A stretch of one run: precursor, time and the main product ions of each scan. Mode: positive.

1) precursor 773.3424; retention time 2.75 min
86.0968;0.028
91.9046;0.020
217.1346;0.020
245.1132;0.034
246.1166;0.020
285.1223;0.027
354.1795;0.093
376.1720;0.022
382.1743;0.021
400.1846;0.026
461.2023;0.023
463.2151;0.022
483.2219;0.190
511.2185;0.062
529.2261;0.077
608.2701;0.027
626.2796;0.215
773.3478;1.000

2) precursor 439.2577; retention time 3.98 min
223.0913;0.026
288.1582;0.127
347.1943;0.357
368.3319;0.029
380.2209;0.369
439.2574;1.000

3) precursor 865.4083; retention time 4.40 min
128.1214;0.029
149.1160;0.026
169.0472;0.033
246.2588;0.031
285.0592;0.060
288.1575;0.032
301.0516;0.047
339.4156;0.036
380.2205;0.062
450.2122;0.036
503.7540;0.034
550.2254;0.150
640.3015;0.039
642.2880;0.385
712.0675;0.034
773.3522;0.091
847.4008;0.152
865.4092;1.000

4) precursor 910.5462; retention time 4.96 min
111.8610;0.055
268.2646;0.082
299.2584;1.000
405.0328;0.062
410.7024;0.068
422.2677;0.246
440.2781;0.189
598.6472;0.059
658.0835;0.063
758.1472;0.064

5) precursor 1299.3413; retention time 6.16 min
91.0576;1.000
167.0556;0.270
225.0434;0.170
285.0099;0.392
286.0093;0.198
287.0070;0.236
299.0620;0.393
300.0634;0.260
301.0591;0.268
302.0618;0.135
355.0715;0.436
356.0723;0.286
357.0686;0.389
358.0674;0.205
359.0295;0.288
360.0305;0.201
361.0280;0.360
431.0867;0.161

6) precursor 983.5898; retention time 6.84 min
85.0286;0.036
91.9039;0.041
97.0286;0.020
127.0392;0.020
347.0947;0.029
405.1369;0.050
421.1328;0.025
561.1727;0.020
645.3474;0.229
673.3747;0.110
915.6024;1.000

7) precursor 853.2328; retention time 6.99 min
91.0576;0.187
91.9019;0.046
93.0540;0.057
233.2375;0.049
259.8352;0.040
287.0088;0.046
288.0048;0.047
301.0585;0.075
302.0610;0.078
355.0718;0.056
356.0701;0.049
357.0682;0.085
358.0686;0.138
359.0659;0.060
361.0273;0.068
432.0854;0.065
812.3414;0.051
853.2285;1.000

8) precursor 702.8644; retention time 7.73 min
90.9767;0.356
158.9643;0.460
226.9517;1.000
294.9403;0.061
362.9265;0.197
430.9186;0.051

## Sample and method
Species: Bacillus subtilis
Mass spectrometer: Q Exactive
Project: Bacillus-Fungus interaction IV
